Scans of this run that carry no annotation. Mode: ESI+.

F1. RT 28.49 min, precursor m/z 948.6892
>50%	101.0583
15-50%	118.0870, 130.0361, 283.2987, 296.9446, 328.8856, 333.2176, 343.1286, 347.1388, 347.2693, 350.3173, 357.1988, 357.9571, 373.2515, 409.0687, 423.3070, 481.4615, 489.2576, 528.2691, 531.3889, 536.3533, 552.3651, 585.2156, 603.4292, 609.3601, 617.3956, 619.3335, 625.2312, 642.4918, 655.3389, 791.5296, 814.5605, 815.4904, 903.4669, 932.6344, 933.2831

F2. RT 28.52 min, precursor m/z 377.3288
>50%	107.0679, 107.1254, 320.0872, 340.2766, 343.2265, 347.2785, 375.0895
15-50%	94.0610, 97.0702, 99.0393, 106.0704, 107.9514, 109.0973, 110.1010, 115.1139, 122.0672, 131.0943, 135.1181, 145.1059, 154.0585, 173.1392, 250.1652, 276.0862, 293.1970, 300.2369, 302.0779, 308.1036, 325.2768, 329.1999, 341.2942, 342.2919, 358.2795, 360.1595, 360.3173, 361.1396, 361.2931

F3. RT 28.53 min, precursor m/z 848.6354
>50%	423.2995, 650.4069, 848.6320
15-50%	105.0622, 255.1615, 281.6935, 291.2083, 292.1637, 299.2567, 323.2115, 365.2912, 366.2689, 383.3355, 397.3115, 418.2688, 449.3622, 463.3051, 497.3473, 511.3456, 521.3118, 524.2353, 528.2570, 537.4869, 625.2751, 631.3849, 649.4014, 651.4081, 678.6125, 693.4349, 697.4369, 701.4739, 717.3725, 735.3958, 745.5646, 791.8537, 814.5225

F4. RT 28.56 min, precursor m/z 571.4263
>50%	355.2087, 371.2241, 557.3987
15-50%	117.0888, 121.0627, 133.0870, 291.2250, 335.2563, 372.2397, 423.3070, 481.3524, 569.4554
4-15%	102.0478, 105.0636, 135.0820, 271.1562, 279.1685, 289.2209, 293.9410, 317.2426, 327.2026, 331.2782, 333.2466, 349.2635, 356.2152, 374.2998, 407.2933, 411.3320, 415.3157, 447.2949, 465.3410, 466.3400, 488.3636, 553.4461, 558.4265, 568.6203

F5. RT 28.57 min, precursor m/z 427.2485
>50%	425.2142, 427.2459
15-50%	301.1304, 373.3345, 391.3497, 425.2952
4-15%	93.0629, 96.0893, 100.0713, 101.0805, 109.0979, 118.0620, 209.0886, 217.0875, 265.2608, 269.0336, 277.2112, 292.2281, 294.0118, 311.1851, 311.3036, 315.1350, 336.2560, 355.2778, 356.3819, 358.0664, 365.1902, 375.3398, 391.2146, 392.3482, 393.3402, 408.3710, 409.3923, 410.8357, 424.3002, 424.3919

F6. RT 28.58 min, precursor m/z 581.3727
>50%	581.3684
4-15%	567.4354, 579.3884
<4%	91.0514, 101.0545, 105.0688, 107.0679, 130.0474, 175.0997, 268.2901, 271.0363, 273.2487, 285.2094, 300.1602, 301.1306, 303.1880, 306.8256, 312.3204, 313.2852, 323.3521, 325.2729, 333.2634, 356.1999, 367.1497, 369.1493, 371.2477, 387.2061, 389.1667, 394.3191, 407.3689, 408.2544, 416.2233, 420.4401, 467.2113, 539.3870, 578.4647

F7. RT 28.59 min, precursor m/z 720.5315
>50%	720.5258
15-50%	569.4016, 703.4944
4-15%	291.2304, 335.2559, 443.2672, 570.4018, 704.4985, 705.5048
<4%	119.0927, 121.0644, 279.1602, 287.2324, 289.2480, 292.2226, 299.1882, 308.2234, 331.2530, 332.2603, 333.2413, 336.2587, 361.2697, 367.1980, 372.2396, 377.2601, 378.3004, 423.3125, 483.3689, 511.3778, 572.4050, 627.4478, 628.4378, 685.4157, 706.4608, 717.5641, 718.5291

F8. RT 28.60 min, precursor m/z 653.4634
>50%	309.1966, 329.2957, 636.5060, 637.4898, 651.4677
15-50%	107.0425, 113.1291, 254.1365, 265.1949, 270.0309, 274.1700, 283.2572, 285.3048, 291.2038, 296.1898, 308.2175, 315.2459, 317.1757, 327.7403, 338.0937, 353.2130, 355.2081, 411.3635, 454.3260, 457.4696, 459.2681, 464.3380, 483.1206, 502.8036, 516.2589, 555.3784, 590.3749, 618.4727, 638.4530, 639.4562, 650.5220

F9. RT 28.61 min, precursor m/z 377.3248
>50%	91.0465, 93.0611, 94.0595, 107.0822, 109.1006, 111.0743, 265.2572, 287.0723, 361.2841
15-50%	134.0863, 281.2459, 288.1503, 298.2411, 315.1761, 330.0425, 342.2357, 359.1488, 360.1988, 362.2322, 375.2426
4-15%	96.0824, 105.0715, 279.0444, 358.8843, 374.9680

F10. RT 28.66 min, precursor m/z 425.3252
>50%	423.3060
15-50%	391.3556
4-15%	105.0638, 107.0828, 373.3445, 407.3452

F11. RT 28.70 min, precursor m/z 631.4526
>50%	413.3770, 414.3784
15-50%	285.2800, 291.2280, 329.3062, 335.2613, 355.2176, 395.3651, 396.3780, 415.3823, 431.3904, 481.3542, 597.4266, 615.4457, 616.4391
4-15%	95.0805, 105.0750, 119.0823, 131.0670, 133.0789, 317.2534, 331.2595, 336.2563, 337.2050, 341.3263, 356.2139, 397.2456, 399.2388, 432.3996, 499.3597, 539.3964, 557.3952, 593.4631, 617.4233, 628.4731, 629.4545

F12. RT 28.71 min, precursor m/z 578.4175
>50%	578.4142
<4%	97.0234, 98.0289, 99.0410, 101.0573, 111.0471, 133.0836, 145.0460, 255.2438, 273.2066, 287.1821, 301.1436, 339.3303, 341.2719, 356.2178, 357.2079, 398.3012, 413.3827, 414.3687, 415.2317, 416.2556, 434.2999, 443.2952, 481.3275, 541.3626, 543.3544, 558.4026, 576.3904, 576.8770

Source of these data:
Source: Bacteria (unidentified marine isolate)
MS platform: micrOTOF-Q II
Material: bacterial culture extract
Method: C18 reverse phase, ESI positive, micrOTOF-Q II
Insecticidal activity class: C
Medium: A1 liquid medium
Extract: ethyl acetate
Title: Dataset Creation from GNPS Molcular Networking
